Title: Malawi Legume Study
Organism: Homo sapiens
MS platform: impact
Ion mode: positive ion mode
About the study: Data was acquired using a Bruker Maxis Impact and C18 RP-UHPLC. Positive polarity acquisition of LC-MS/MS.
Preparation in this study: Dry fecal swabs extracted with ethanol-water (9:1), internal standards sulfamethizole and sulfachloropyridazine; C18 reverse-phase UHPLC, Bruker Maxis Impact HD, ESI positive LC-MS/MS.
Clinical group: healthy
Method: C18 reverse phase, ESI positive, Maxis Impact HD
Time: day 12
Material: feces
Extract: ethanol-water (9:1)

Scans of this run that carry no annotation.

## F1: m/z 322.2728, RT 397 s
m/z (Th) | Abund
:--- | :---
94.0676 | 24
97.1016 | 27
127.1124 | 26
213.1895 | 28
238.8945 | 27
280.1507 | 44
291.7189 | 24
293.9871 | 36
297.2002 | 27
322.2699 | 999

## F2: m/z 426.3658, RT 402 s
m/z (Th) | Abund
:--- | :---
206.9054 | 346
215.1403 | 288
236.1787 | 384
252.2707 | 288
283.1156 | 403
359.2557 | 403
407.2088 | 317
409.2451 | 298
424.2859 | 509
424.3466 | 999

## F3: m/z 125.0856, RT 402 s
m/z (Th) | Abund
:--- | :---
83.0611 | 531
84.0561 | 718
94.0181 | 999

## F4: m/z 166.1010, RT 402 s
m/z (Th) | Abund
:--- | :---
80.0476 | 80
83.0600 | 58
107.0577 | 116
107.9664 | 47
120.0782 | 55
124.0879 | 754
143.9838 | 69
148.0711 | 61
148.0920 | 58
166.0976 | 999

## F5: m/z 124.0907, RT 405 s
m/z (Th) | Abund
:--- | :---
107.0600 | 999
122.0888 | 749

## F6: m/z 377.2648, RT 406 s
m/z (Th) | Abund
:--- | :---
109.0763 | 76
124.0958 | 97
149.0593 | 59
177.1157 | 81
213.0743 | 62
259.0947 | 74
282.2912 | 76
318.1643 | 71
375.2121 | 74
377.2684 | 999

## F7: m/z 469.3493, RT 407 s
m/z (Th) | Abund
:--- | :---
115.0353 | 223
124.0835 | 52
251.1261 | 74
257.2073 | 59
259.0592 | 54
340.8606 | 61
345.3337 | 63
431.1032 | 72
467.2801 | 85
469.3490 | 999

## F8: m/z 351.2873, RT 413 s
m/z (Th) | Abund
:--- | :---
89.0628 | 102
135.1137 | 81
151.0945 | 110
163.1563 | 81
249.1107 | 79
256.2408 | 81
293.2838 | 157
311.2993 | 160
332.1467 | 81
351.2863 | 999

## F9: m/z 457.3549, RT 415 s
m/z (Th) | Abund
:--- | :---
80.0204 | 89
118.9218 | 89
153.0919 | 95
267.1642 | 101
305.8750 | 83
313.2735 | 114
377.0246 | 117
421.2383 | 101
454.2768 | 108
457.3504 | 999

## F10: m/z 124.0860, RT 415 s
m/z (Th) | Abund
:--- | :---
96.0523 | 11
124.0869 | 999

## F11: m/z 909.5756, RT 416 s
m/z (Th) | Abund
:--- | :---
148.0042 | 66
159.0019 | 66
354.2667 | 61
522.2498 | 64
599.8687 | 64
863.5939 | 125
864.5865 | 66
865.5544 | 61
905.6267 | 68
909.5809 | 999

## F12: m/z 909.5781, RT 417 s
m/z (Th) | Abund
:--- | :---
145.0873 | 65
199.1860 | 65
207.0029 | 75
682.9240 | 63
723.5529 | 71
805.5257 | 75
863.5538 | 100
864.5873 | 73
905.5954 | 82
909.5724 | 999

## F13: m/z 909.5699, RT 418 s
m/z (Th) | Abund
:--- | :---
285.1846 | 73
373.2704 | 128
806.5303 | 115
863.5765 | 130
864.5751 | 164
905.4787 | 92
905.6372 | 141
906.5179 | 90
906.6348 | 143
909.5778 | 999

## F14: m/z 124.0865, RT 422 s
m/z (Th) | Abund
:--- | :---
83.0605 | 76
124.0869 | 999

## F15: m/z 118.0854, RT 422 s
m/z (Th) | Abund
:--- | :---
118.0543 | 52
118.0860 | 999
118.1219 | 129

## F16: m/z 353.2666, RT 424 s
m/z (Th) | Abund
:--- | :---
135.1179 | 71
168.9839 | 62
184.0769 | 67
219.0640 | 62
259.1242 | 58
308.9017 | 58
330.2558 | 60
335.2131 | 60
351.2409 | 210
353.2650 | 999

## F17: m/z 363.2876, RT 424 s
m/z (Th) | Abund
:--- | :---
149.0237 | 48
155.0048 | 37
245.1158 | 51
269.3097 | 41
292.1553 | 48
307.1911 | 55
327.2707 | 46
359.7608 | 50
361.3629 | 51
363.2892 | 999

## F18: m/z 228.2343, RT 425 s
m/z (Th) | Abund
:--- | :---
82.9458 | 50
134.8241 | 57
142.1180 | 81
143.1019 | 79
181.9767 | 48
186.0715 | 50
186.1250 | 57
195.1047 | 55
211.1248 | 50
228.2311 | 999

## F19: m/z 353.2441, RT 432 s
m/z (Th) | Abund
:--- | :---
145.1054 | 161
239.2281 | 105
245.2283 | 95
262.3043 | 102
295.1164 | 99
313.3094 | 95
331.3080 | 230
335.2935 | 125
349.3106 | 105
353.2490 | 999

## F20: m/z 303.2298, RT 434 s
m/z (Th) | Abund
:--- | :---
139.0475 | 33
140.9048 | 42
177.0573 | 38
208.1806 | 53
233.1131 | 35
248.8811 | 38
284.2165 | 32
284.2932 | 33
301.1679 | 30
303.2322 | 999

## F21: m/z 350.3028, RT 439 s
m/z (Th) | Abund
:--- | :---
95.0957 | 58
124.0866 | 39
195.1202 | 51
270.8223 | 49
282.9376 | 58
288.2248 | 44
306.1446 | 59
333.1353 | 68
348.2525 | 44
350.2996 | 999

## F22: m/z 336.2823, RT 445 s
m/z (Th) | Abund
:--- | :---
82.9457 | 442
85.1027 | 480
94.0520 | 461
109.1024 | 788
115.0784 | 538
127.1122 | 557
135.1185 | 922
169.1056 | 596
223.1509 | 692
277.1420 | 999

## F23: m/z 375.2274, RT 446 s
m/z (Th) | Abund
:--- | :---
134.9144 | 93
135.1142 | 110
178.1722 | 73
237.0838 | 48
239.1307 | 60
241.1468 | 68
265.1689 | 46
283.2794 | 89
295.1986 | 50
375.2280 | 999

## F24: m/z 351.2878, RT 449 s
m/z (Th) | Abund
:--- | :---
349.2790 | 6
351.2878 | 999

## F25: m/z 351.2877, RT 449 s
m/z (Th) | Abund
:--- | :---
349.1921 | 6
349.2410 | 5
349.2730 | 5
349.3562 | 6
351.2879 | 999

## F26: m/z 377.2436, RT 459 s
m/z (Th) | Abund
:--- | :---
199.1469 | 68
203.0158 | 76
217.0427 | 82
254.0837 | 57
356.1997 | 68
375.1442 | 51
375.2260 | 62
375.2870 | 116
375.3222 | 54
377.2446 | 999

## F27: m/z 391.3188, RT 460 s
m/z (Th) | Abund
:--- | :---
82.9467 | 10
90.9734 | 9
135.0836 | 10
299.0380 | 9
355.2229 | 9
371.1523 | 9
375.9408 | 9
389.2556 | 20
389.3016 | 243
391.3190 | 999

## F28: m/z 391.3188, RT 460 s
m/z (Th) | Abund
:--- | :---
99.1065 | 11
123.0390 | 10
147.0899 | 12
263.1651 | 13
267.0766 | 10
299.2260 | 10
305.2404 | 19
389.2505 | 21
389.3043 | 64
391.3195 | 999

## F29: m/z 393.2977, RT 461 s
m/z (Th) | Abund
:--- | :---
147.1159 | 18
153.0912 | 21
195.1240 | 30
237.1222 | 21
305.2597 | 21
337.1927 | 20
352.8331 | 19
377.3226 | 48
391.3180 | 422
393.2990 | 999

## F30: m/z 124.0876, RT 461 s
m/z (Th) | Abund
:--- | :---
83.0574 | 24
107.0604 | 11
124.0862 | 999

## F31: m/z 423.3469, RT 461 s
m/z (Th) | Abund
:--- | :---
85.0266 | 79
159.1193 | 79
165.1710 | 133
195.1286 | 85
421.1788 | 99
421.2159 | 113
421.2877 | 122
421.3177 | 113
421.3430 | 127
423.3425 | 999

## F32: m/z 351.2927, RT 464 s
m/z (Th) | Abund
:--- | :---
95.0849 | 40
107.0855 | 68
165.1728 | 40
167.1415 | 55
184.0757 | 44
249.0959 | 36
331.2927 | 57
333.2809 | 72
349.1226 | 49
351.2882 | 999

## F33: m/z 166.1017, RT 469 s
m/z (Th) | Abund
:--- | :---
81.0431 | 27
83.0616 | 50
124.0583 | 42
124.0859 | 735
125.0733 | 129
125.0914 | 42
136.1080 | 35
149.0721 | 28
153.0774 | 32
166.0984 | 999

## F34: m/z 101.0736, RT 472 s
m/z (Th) | Abund
:--- | :---
83.0839 | 104
101.0709 | 999

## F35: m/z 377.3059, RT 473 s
m/z (Th) | Abund
:--- | :---
90.9785 | 145
105.0363 | 77
115.0741 | 80
195.1284 | 84
235.1257 | 80
236.1117 | 93
262.0435 | 74
294.2454 | 103
300.2538 | 74
377.3048 | 999

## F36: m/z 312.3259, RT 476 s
m/z (Th) | Abund
:--- | :---
87.0140 | 80
107.9638 | 108
121.1018 | 80
149.0541 | 130
168.0332 | 116
181.0796 | 80
267.1352 | 80
279.2026 | 80
310.0921 | 75
312.3283 | 999

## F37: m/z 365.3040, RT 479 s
m/z (Th) | Abund
:--- | :---
90.9786 | 125
129.9466 | 93
130.0603 | 90
184.8918 | 121
226.9499 | 131
237.1094 | 106
303.0522 | 96
363.2983 | 112
363.3304 | 121
365.3064 | 999

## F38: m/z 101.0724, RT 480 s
m/z (Th) | Abund
:--- | :---
83.0853 | 46
84.0900 | 40
98.0031 | 42
101.0714 | 999

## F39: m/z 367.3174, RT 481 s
m/z (Th) | Abund
:--- | :---
163.0758 | 38
173.0740 | 45
209.0939 | 41
234.0259 | 36
252.8672 | 38
293.1861 | 41
351.2927 | 49
365.1382 | 224
365.2941 | 83
367.3202 | 999

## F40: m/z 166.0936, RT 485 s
m/z (Th) | Abund
:--- | :---
84.0460 | 37
120.0825 | 46
124.0545 | 31
124.0860 | 999
125.0814 | 46
138.0771 | 46
148.0530 | 31
148.0903 | 57
166.0968 | 923

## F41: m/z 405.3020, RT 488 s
m/z (Th) | Abund
:--- | :---
117.0354 | 84
163.0393 | 999
179.1065 | 58
181.0516 | 574
197.0836 | 79
215.0242 | 75
267.1232 | 56
360.3217 | 72
403.2223 | 65
405.2993 | 114

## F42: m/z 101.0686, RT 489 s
m/z (Th) | Abund
:--- | :---
83.0821 | 31
101.0708 | 999

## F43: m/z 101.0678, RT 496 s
m/z (Th) | Abund
:--- | :---
83.0871 | 46
101.0702 | 999

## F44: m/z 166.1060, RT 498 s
m/z (Th) | Abund
:--- | :---
107.0612 | 48
124.0871 | 999
125.0701 | 84
125.0856 | 57
148.0870 | 45

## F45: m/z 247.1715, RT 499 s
m/z (Th) | Abund
:--- | :---
107.0592 | 69
107.9660 | 47
124.0867 | 999
125.0913 | 217
133.0687 | 33
135.9693 | 33
148.0888 | 124
194.0784 | 36
206.1504 | 60
229.0916 | 42

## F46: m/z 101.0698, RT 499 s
m/z (Th) | Abund
:--- | :---
83.0841 | 67
101.0703 | 999

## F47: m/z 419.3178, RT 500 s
m/z (Th) | Abund
:--- | :---
99.1182 | 55
127.1467 | 38
135.0459 | 53
145.0303 | 67
163.0104 | 48
163.0395 | 999
164.0403 | 67
181.0163 | 45
181.0490 | 927
182.0517 | 104

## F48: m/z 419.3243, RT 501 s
m/z (Th) | Abund
:--- | :---
80.9516 | 56
99.1164 | 56
135.0423 | 119
163.0395 | 999
164.0451 | 56
181.0485 | 594
182.0489 | 92
302.9661 | 61
351.1859 | 59
417.4297 | 61

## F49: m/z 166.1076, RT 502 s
m/z (Th) | Abund
:--- | :---
83.0523 | 39
84.0446 | 39
124.0668 | 38
124.0868 | 999
125.0867 | 114
126.0983 | 37
149.0685 | 48
150.0685 | 35

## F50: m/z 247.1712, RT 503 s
m/z (Th) | Abund
:--- | :---
124.0870 | 999
125.0681 | 42
125.0920 | 234
148.0954 | 34
152.0658 | 41
165.1131 | 52
189.0883 | 30
190.1052 | 30
206.1382 | 56

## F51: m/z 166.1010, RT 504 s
m/z (Th) | Abund
:--- | :---
124.0877 | 999
125.0768 | 52
125.0920 | 69
148.0814 | 30
166.0975 | 993

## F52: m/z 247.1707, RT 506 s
m/z (Th) | Abund
:--- | :---
83.0592 | 66
123.0820 | 77
124.0411 | 68
124.0879 | 999
146.0528 | 61
148.0893 | 106
161.0686 | 50
165.1148 | 113
189.0943 | 56
189.1101 | 56

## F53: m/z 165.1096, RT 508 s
m/z (Th) | Abund
:--- | :---
120.0852 | 34
124.0880 | 999
125.0760 | 78
126.0802 | 35
148.0889 | 178
163.1006 | 42

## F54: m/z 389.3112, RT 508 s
m/z (Th) | Abund
:--- | :---
80.9422 | 88
119.0484 | 195
147.0449 | 999
165.0537 | 574
167.1111 | 98
184.8882 | 139
195.9688 | 83
252.8789 | 134
386.7762 | 76
387.1991 | 291

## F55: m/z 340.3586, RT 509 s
m/z (Th) | Abund
:--- | :---
80.9416 | 52
88.0765 | 228
121.0989 | 85
126.0967 | 49
216.1374 | 42
244.1378 | 42
338.1097 | 105
338.1696 | 58
338.3515 | 65
340.3585 | 999

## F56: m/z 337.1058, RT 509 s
m/z (Th) | Abund
:--- | :---
115.0599 | 28
121.1031 | 29
169.0230 | 33
184.8918 | 47
197.0203 | 31
221.1153 | 26
291.2476 | 28
321.3161 | 28
335.2179 | 43
337.1081 | 999

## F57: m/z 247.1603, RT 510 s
m/z (Th) | Abund
:--- | :---
80.9466 | 83
124.0639 | 101
124.0878 | 999
125.0898 | 136
148.0891 | 87
160.0932 | 50
165.1121 | 52
202.8951 | 62
220.1239 | 62
244.8889 | 60

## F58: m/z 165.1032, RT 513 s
m/z (Th) | Abund
:--- | :---
83.0595 | 56
107.0579 | 67
123.0901 | 32
124.0858 | 999
125.0730 | 95
147.0822 | 34
148.0897 | 113
149.0240 | 30

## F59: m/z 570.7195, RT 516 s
m/z (Th) | Abund
:--- | :---
81.0324 | 192
117.0920 | 206
180.1127 | 103
215.1425 | 120
306.2070 | 117
365.3023 | 110
444.3828 | 158
445.3873 | 154
550.4792 | 103
570.7134 | 999

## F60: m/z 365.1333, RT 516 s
m/z (Th) | Abund
:--- | :---
97.0720 | 83
107.9624 | 96
123.0517 | 72
158.9583 | 91
171.1179 | 88
195.1212 | 69
226.9514 | 162
249.1074 | 74
252.1836 | 63
365.1369 | 999

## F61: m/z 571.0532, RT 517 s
m/z (Th) | Abund
:--- | :---
81.0297 | 89
117.0898 | 137
186.1259 | 197
215.1507 | 83
247.8289 | 106
267.1808 | 78
444.3845 | 187
445.3867 | 81
569.3010 | 105
571.0507 | 999

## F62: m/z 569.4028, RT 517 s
m/z (Th) | Abund
:--- | :---
135.1178 | 579
165.1663 | 631
182.8946 | 631
186.1302 | 999
233.1200 | 859
244.1685 | 929
273.1923 | 946
339.2936 | 648
566.3965 | 614
567.3696 | 736

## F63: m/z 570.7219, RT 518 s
m/z (Th) | Abund
:--- | :---
81.0309 | 51
117.0895 | 170
175.1317 | 90
186.1319 | 53
215.1427 | 118
339.2880 | 53
444.3860 | 68
504.4333 | 92
568.7960 | 58
570.7189 | 999

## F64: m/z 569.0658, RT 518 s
m/z (Th) | Abund
:--- | :---
81.0301 | 398
117.0867 | 999
157.1000 | 583
233.1736 | 362
244.1697 | 937
247.8325 | 389
313.1943 | 530
444.3852 | 389
566.4310 | 424
566.6164 | 469

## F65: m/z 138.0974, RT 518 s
m/z (Th) | Abund
:--- | :---
110.0780 | 774
111.0899 | 999

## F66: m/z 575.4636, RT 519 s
m/z (Th) | Abund
:--- | :---
293.2137 | 53
295.1732 | 53
295.2213 | 139
321.2406 | 91
504.4673 | 46
572.4285 | 72
573.3441 | 53
573.3716 | 64
573.4998 | 108
575.4653 | 999

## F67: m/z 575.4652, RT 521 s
m/z (Th) | Abund
:--- | :---
295.2234 | 31
321.2245 | 56
321.2412 | 65
322.2514 | 42
504.4407 | 159
505.4402 | 96
573.3701 | 31
573.4498 | 71
573.4948 | 67
575.4661 | 999

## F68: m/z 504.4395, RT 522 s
m/z (Th) | Abund
:--- | :---
104.1022 | 21
184.8830 | 32
370.0742 | 23
373.2285 | 25
388.8504 | 28
400.2289 | 23
457.2720 | 28
501.3369 | 35
502.2726 | 23
504.4402 | 999

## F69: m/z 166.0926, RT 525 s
m/z (Th) | Abund
:--- | :---
84.0429 | 34
124.0857 | 999
125.0678 | 82
125.0838 | 116
148.0854 | 110

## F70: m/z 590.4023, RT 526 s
m/z (Th) | Abund
:--- | :---
81.0303 | 100
176.0450 | 108
267.8446 | 104
310.3128 | 113
343.1590 | 121
455.3023 | 100
530.4431 | 113
587.5544 | 999
588.5556 | 573
590.4037 | 853

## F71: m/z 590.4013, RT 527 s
m/z (Th) | Abund
:--- | :---
81.0298 | 122
117.0892 | 108
184.8895 | 66
186.1241 | 181
192.1796 | 46
215.1441 | 136
587.5513 | 999
588.3875 | 76
588.5526 | 339
590.4039 | 729

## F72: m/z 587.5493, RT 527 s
m/z (Th) | Abund
:--- | :---
81.0304 | 104
117.0911 | 111
215.1430 | 89
236.2415 | 91
247.8262 | 85
248.1664 | 89
301.1488 | 114
445.2759 | 85
558.0444 | 80
587.5520 | 999

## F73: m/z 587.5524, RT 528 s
m/z (Th) | Abund
:--- | :---
81.0296 | 144
117.0923 | 142
215.1517 | 84
233.1770 | 123
273.1864 | 60
476.3510 | 54
558.0134 | 118
567.4899 | 57
585.4702 | 72
587.5501 | 999

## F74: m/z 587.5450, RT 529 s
m/z (Th) | Abund
:--- | :---
81.0306 | 96
117.0886 | 59
175.1327 | 66
186.1251 | 179
236.2379 | 58
244.1680 | 57
273.1930 | 74
368.9563 | 57
571.4557 | 46
587.5472 | 999

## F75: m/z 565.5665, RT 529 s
m/z (Th) | Abund
:--- | :---
184.8868 | 122
226.9530 | 107
282.2802 | 999
283.2865 | 181
299.3056 | 209
310.3117 | 944
311.3167 | 152
327.3379 | 150
563.3688 | 150
565.5690 | 681

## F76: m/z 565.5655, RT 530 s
m/z (Th) | Abund
:--- | :---
281.2960 | 140
282.2796 | 880
283.2816 | 232
299.3083 | 195
309.3248 | 117
310.3117 | 999
311.3104 | 216
327.3353 | 156
563.3630 | 97
565.5686 | 812

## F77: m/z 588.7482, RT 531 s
m/z (Th) | Abund
:--- | :---
117.0892 | 999
175.1355 | 850
186.1237 | 339
197.1140 | 293
247.8352 | 310
267.1822 | 706
291.2195 | 356
302.2057 | 431
487.3258 | 385
536.7432 | 281

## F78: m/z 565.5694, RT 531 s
m/z (Th) | Abund
:--- | :---
226.9488 | 51
281.2948 | 97
282.2805 | 600
283.2782 | 98
309.3255 | 74
310.3107 | 543
311.3111 | 107
327.3373 | 89
563.3749 | 106
565.5690 | 999

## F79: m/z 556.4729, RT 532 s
m/z (Th) | Abund
:--- | :---
87.0439 | 137
206.1475 | 85
264.2667 | 89
282.2805 | 83
537.5126 | 77
553.3456 | 104
553.8322 | 75
554.3664 | 85
554.4247 | 106
556.4694 | 999

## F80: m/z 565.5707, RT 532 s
m/z (Th) | Abund
:--- | :---
281.2990 | 97
282.2808 | 474
283.2854 | 126
299.3047 | 91
309.3284 | 99
310.3108 | 563
311.3127 | 74
327.3397 | 125
548.5065 | 61
565.5653 | 999

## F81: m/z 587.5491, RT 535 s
m/z (Th) | Abund
:--- | :---
81.0300 | 9
117.0903 | 10
215.1467 | 9
266.2846 | 8
273.1907 | 10
284.2941 | 14
548.5447 | 15
566.5611 | 16
567.5499 | 13
587.5507 | 999

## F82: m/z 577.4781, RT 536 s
m/z (Th) | Abund
:--- | :---
215.1709 | 86
321.9235 | 93
323.2586 | 89
341.2107 | 71
389.4629 | 79
574.3584 | 86
574.4707 | 182
575.4189 | 118
575.4553 | 224
577.4831 | 999

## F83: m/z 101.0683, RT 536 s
m/z (Th) | Abund
:--- | :---
83.0839 | 108
101.0698 | 999

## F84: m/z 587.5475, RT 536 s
m/z (Th) | Abund
:--- | :---
99.0774 | 6
115.0788 | 7
175.1321 | 11
177.1178 | 5
518.4535 | 7
566.4893 | 5
585.4882 | 5
587.5503 | 999

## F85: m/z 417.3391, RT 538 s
m/z (Th) | Abund
:--- | :---
80.9480 | 94
82.0251 | 82
147.0423 | 999
148.0482 | 171
165.0549 | 892
166.0580 | 102
255.1051 | 67
322.2589 | 85
355.1478 | 77
415.2291 | 72

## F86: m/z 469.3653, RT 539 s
m/z (Th) | Abund
:--- | :---
176.9748 | 107
184.8847 | 104
455.7228 | 117
466.4449 | 101
466.5349 | 107
467.0320 | 101
467.2505 | 160
467.3138 | 124
467.5417 | 140
469.3626 | 999

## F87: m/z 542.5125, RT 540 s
m/z (Th) | Abund
:--- | :---
190.0173 | 103
522.4844 | 223
524.5020 | 518
525.5141 | 382
528.4891 | 141
539.2615 | 124
539.5021 | 131
540.4844 | 134
540.5364 | 148
542.5079 | 999

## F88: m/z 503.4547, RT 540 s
m/z (Th) | Abund
:--- | :---
90.9750 | 303
110.1065 | 278
135.0775 | 270
184.8889 | 999
252.8746 | 508
286.8219 | 311
320.8672 | 311
457.2539 | 336
501.3474 | 491
503.4535 | 925

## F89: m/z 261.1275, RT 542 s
m/z (Th) | Abund
:--- | :---
90.9773 | 297
91.9771 | 57
124.0867 | 80
126.0296 | 70
148.0057 | 64
172.9886 | 64
215.9934 | 73
221.8694 | 61
235.1395 | 86
261.1295 | 999

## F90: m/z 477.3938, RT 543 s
m/z (Th) | Abund
:--- | :---
127.8968 | 107
226.1418 | 98
263.9580 | 95
285.7921 | 80
305.1772 | 95
370.0680 | 86
411.3253 | 101
417.0818 | 86
475.3349 | 80
477.3929 | 999

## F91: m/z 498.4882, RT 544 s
m/z (Th) | Abund
:--- | :---
101.0719 | 112
226.9525 | 318
228.2347 | 156
252.2687 | 470
270.2774 | 217
288.2948 | 167
480.4812 | 999
481.4821 | 283
482.4871 | 101
498.4903 | 935

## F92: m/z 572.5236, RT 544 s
m/z (Th) | Abund
:--- | :---
264.2682 | 235
265.2489 | 117
282.2772 | 533
300.2914 | 179
314.2716 | 161
536.4990 | 155
554.5167 | 466
555.5171 | 330
570.4236 | 127
572.5272 | 999

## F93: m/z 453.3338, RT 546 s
m/z (Th) | Abund
:--- | :---
132.9858 | 25
157.1234 | 24
186.9963 | 31
187.0368 | 687
188.0381 | 116
205.0478 | 63
336.2229 | 27
444.9654 | 28
451.2505 | 33
453.3347 | 999

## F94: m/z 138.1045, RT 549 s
m/z (Th) | Abund
:--- | :---
80.9467 | 42
96.0556 | 75
121.0777 | 135
138.1041 | 999

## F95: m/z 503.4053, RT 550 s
m/z (Th) | Abund
:--- | :---
252.8735 | 64
295.1649 | 86
309.1764 | 53
388.8453 | 59
457.2750 | 80
458.2833 | 65
501.2108 | 89
501.3280 | 261
501.3687 | 89
503.4098 | 999

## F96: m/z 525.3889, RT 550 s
m/z (Th) | Abund
:--- | :---
89.0596 | 119
184.8872 | 164
245.1498 | 310
246.1530 | 89
325.2068 | 491
502.2215 | 84
506.5282 | 92
509.4119 | 102
523.5925 | 211
525.3896 | 999

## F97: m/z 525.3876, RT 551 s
m/z (Th) | Abund
:--- | :---
190.8974 | 108
245.1483 | 147
303.2773 | 95
325.2097 | 203
326.2089 | 106
337.1114 | 97
506.5047 | 88
522.6063 | 219
523.2865 | 113
525.3906 | 999

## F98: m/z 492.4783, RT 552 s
m/z (Th) | Abund
:--- | :---
224.2366 | 41
236.2378 | 606
237.2414 | 135
252.2684 | 81
254.2460 | 53
264.2679 | 999
265.2724 | 159
282.2787 | 189
474.4670 | 84
492.4797 | 733

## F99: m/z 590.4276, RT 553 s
m/z (Th) | Abund
:--- | :---
80.9471 | 246
140.0585 | 109
197.0703 | 79
532.4730 | 999
533.4760 | 456
570.5278 | 91
587.5480 | 880
588.3599 | 107
588.3926 | 226
588.5521 | 520

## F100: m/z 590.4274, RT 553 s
m/z (Th) | Abund
:--- | :---
262.2507 | 226
303.1703 | 83
532.4702 | 184
533.4810 | 109
575.2523 | 78
587.5485 | 999
588.3203 | 80
588.3848 | 99
588.5543 | 613
588.8799 | 127

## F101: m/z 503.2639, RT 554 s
m/z (Th) | Abund
:--- | :---
100.1189 | 340
162.9961 | 285
320.8661 | 296
331.2373 | 362
364.2127 | 285
367.1954 | 296
457.2767 | 999
500.3754 | 373
501.2726 | 318
501.3488 | 582

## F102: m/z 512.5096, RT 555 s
m/z (Th) | Abund
:--- | :---
236.2353 | 463
252.2674 | 181
264.2688 | 999
265.2724 | 228
282.2794 | 132
492.4765 | 788
493.4780 | 371
494.4919 | 121
495.4946 | 101
510.3906 | 88

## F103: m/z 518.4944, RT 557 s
m/z (Th) | Abund
:--- | :---
101.0721 | 152
197.0783 | 132
236.2364 | 213
262.2520 | 955
264.2663 | 349
387.9628 | 132
515.3573 | 430
516.3069 | 142
516.3638 | 396
518.4974 | 999

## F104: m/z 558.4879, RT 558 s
m/z (Th) | Abund
:--- | :---
97.0984 | 49
262.2540 | 53
538.5157 | 120
539.5130 | 54
544.5146 | 61
556.3637 | 52
556.4418 | 50
556.4687 | 60
556.5292 | 243
558.4876 | 999

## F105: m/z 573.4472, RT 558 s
m/z (Th) | Abund
:--- | :---
160.1805 | 99
181.1277 | 140
186.8929 | 86
317.2169 | 198
321.1674 | 86
570.4385 | 105
571.0496 | 160
571.3917 | 150
571.4692 | 121
573.4489 | 999

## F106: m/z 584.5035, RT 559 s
m/z (Th) | Abund
:--- | :---
81.0651 | 116
183.9445 | 122
203.0585 | 142
226.9542 | 219
264.2804 | 122
565.3724 | 122
581.4337 | 122
582.3698 | 677
582.8759 | 487
584.5056 | 999

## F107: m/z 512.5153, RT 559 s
m/z (Th) | Abund
:--- | :---
227.2524 | 141
242.2480 | 310
243.2479 | 166
252.2641 | 212
256.2622 | 158
264.2734 | 210
270.2723 | 436
492.4782 | 204
494.4927 | 999
495.4937 | 264

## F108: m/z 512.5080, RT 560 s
m/z (Th) | Abund
:--- | :---
242.2523 | 219
252.2702 | 122
256.2690 | 148
270.2794 | 809
306.0092 | 117
476.4758 | 117
494.4880 | 999
495.5026 | 289
509.8268 | 122
512.5046 | 965

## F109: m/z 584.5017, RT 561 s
m/z (Th) | Abund
:--- | :---
184.8884 | 23
235.9607 | 28
243.9389 | 27
265.2520 | 39
283.2655 | 32
317.8833 | 25
568.5223 | 28
582.3672 | 170
582.8683 | 93
584.5031 | 999

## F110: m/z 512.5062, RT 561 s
m/z (Th) | Abund
:--- | :---
236.2355 | 151
238.2509 | 161
253.2687 | 164
256.2616 | 177
270.2794 | 329
283.1842 | 151
284.2931 | 197
492.4785 | 148
494.4934 | 769
512.5045 | 999

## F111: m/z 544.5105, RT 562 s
m/z (Th) | Abund
:--- | :---
117.0533 | 89
191.0273 | 113
252.2653 | 142
262.2549 | 436
264.2694 | 999
265.2753 | 247
282.2804 | 100
526.4818 | 129
541.2624 | 89
544.5102 | 786

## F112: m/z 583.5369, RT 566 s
m/z (Th) | Abund
:--- | :---
185.1515 | 45
247.2404 | 70
265.2530 | 508
266.2585 | 60
283.2632 | 999
284.2674 | 193
301.2130 | 115
529.4976 | 66
547.5015 | 60
581.4586 | 48

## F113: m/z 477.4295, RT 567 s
m/z (Th) | Abund
:--- | :---
148.0110 | 93
148.0447 | 58
165.0888 | 78
181.0846 | 84
195.9630 | 74
240.1026 | 63
359.2262 | 52
475.2400 | 65
475.3255 | 115
477.4272 | 999

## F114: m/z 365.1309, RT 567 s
m/z (Th) | Abund
:--- | :---
90.9756 | 478
113.0714 | 89
123.0398 | 95
158.9626 | 138
179.1098 | 92
218.9174 | 132
226.9506 | 199
363.1779 | 291
363.2129 | 101
365.1354 | 999

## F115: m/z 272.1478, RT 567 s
m/z (Th) | Abund
:--- | :---
106.0680 | 87
131.0868 | 102
148.0773 | 99
168.0641 | 84
212.1410 | 93
230.1418 | 436
231.1325 | 160
254.2530 | 90
270.2821 | 262
272.1508 | 999

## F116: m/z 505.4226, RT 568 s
m/z (Th) | Abund
:--- | :---
157.0800 | 48
236.1368 | 42
250.2494 | 72
251.2523 | 47
264.2458 | 42
357.1945 | 50
457.2873 | 58
503.2823 | 544
503.3826 | 104
505.4264 | 999

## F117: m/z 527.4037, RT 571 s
m/z (Th) | Abund
:--- | :---
162.9120 | 127
245.1525 | 176
250.2561 | 157
264.2651 | 94
270.2798 | 188
327.2284 | 412
506.4921 | 179
508.4598 | 97
508.4981 | 100
527.4042 | 999

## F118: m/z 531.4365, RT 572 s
m/z (Th) | Abund
:--- | :---
133.0994 | 78
146.9112 | 106
162.9040 | 129
164.9063 | 115
243.0885 | 73
250.2552 | 122
510.5168 | 67
528.5460 | 90
529.2534 | 67
531.4401 | 999
